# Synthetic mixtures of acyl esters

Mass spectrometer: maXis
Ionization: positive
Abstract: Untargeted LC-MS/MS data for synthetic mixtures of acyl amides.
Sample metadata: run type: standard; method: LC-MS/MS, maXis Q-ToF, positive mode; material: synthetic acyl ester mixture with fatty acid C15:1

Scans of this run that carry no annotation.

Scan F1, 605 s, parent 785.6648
peaks <- data.frame(mass = c(255.1180, 543.4420, 547.4418, 548.4359, 783.6420, 785.6606),
  intensity = c(4, 5, 15, 8, 5, 100))

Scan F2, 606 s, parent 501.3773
peaks <- data.frame(mass = c(177.0885, 207.0619, 237.1100, 499.3751, 501.3770),
  intensity = c(4, 4, 4, 3, 100))

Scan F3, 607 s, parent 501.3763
peaks <- data.frame(mass = c(183.0653, 237.1075, 499.2231, 501.3760),
  intensity = c(4, 4, 4, 100))

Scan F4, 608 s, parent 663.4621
peaks <- data.frame(mass = c(221.0788, 327.2182, 335.1455, 383.2835, 661.5808, 663.4641),
  intensity = c(4, 10, 4, 9, 20, 100))

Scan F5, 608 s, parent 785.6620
peaks <- data.frame(mass = c(267.1152, 517.4251, 541.4266, 542.4299, 547.4327, 548.4319, 782.6435, 783.7313, 785.6614),
  intensity = c(3, 3, 3, 5, 18, 8, 5, 4, 100))

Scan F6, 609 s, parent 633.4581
peaks <- data.frame(mass = c(191.0687, 195.0941, 325.1626, 335.1479, 349.1967, 630.4778, 631.4488, 633.4539),
  intensity = c(7, 6, 6, 6, 5, 6, 8, 100))

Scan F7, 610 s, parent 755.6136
peaks <- data.frame(mass = c(285.1767, 286.1842, 382.1880, 419.3123, 420.3136, 433.3292, 434.3326, 475.3779, 515.4041, 516.4202, 517.4161, 543.4446, 752.5015, 753.5163, 753.6443, 755.6146),
  intensity = c(6, 5, 2, 7, 3, 13, 5, 7, 18, 8, 3, 3, 3, 4, 4, 100))

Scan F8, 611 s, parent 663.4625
peaks <- data.frame(mass = c(191.1777, 265.2498, 283.2562, 349.1689, 365.1899, 661.3472, 661.4518, 661.5683, 663.4661),
  intensity = c(6, 9, 5, 5, 5, 6, 5, 20, 100))

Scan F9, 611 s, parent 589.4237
peaks <- data.frame(mass = c(207.1003, 325.1636, 587.4618, 589.4257),
  intensity = c(4, 5, 4, 100))

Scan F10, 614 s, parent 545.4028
peaks <- data.frame(mass = c(544.4559, 545.3995),
  intensity = c(4, 100))

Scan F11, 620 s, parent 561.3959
peaks <- data.frame(mass = c(267.1201, 559.3843, 561.3960),
  intensity = c(4, 11, 100))

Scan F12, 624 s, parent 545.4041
peaks <- data.frame(mass = c(267.1159, 545.4016),
  intensity = c(4, 100))
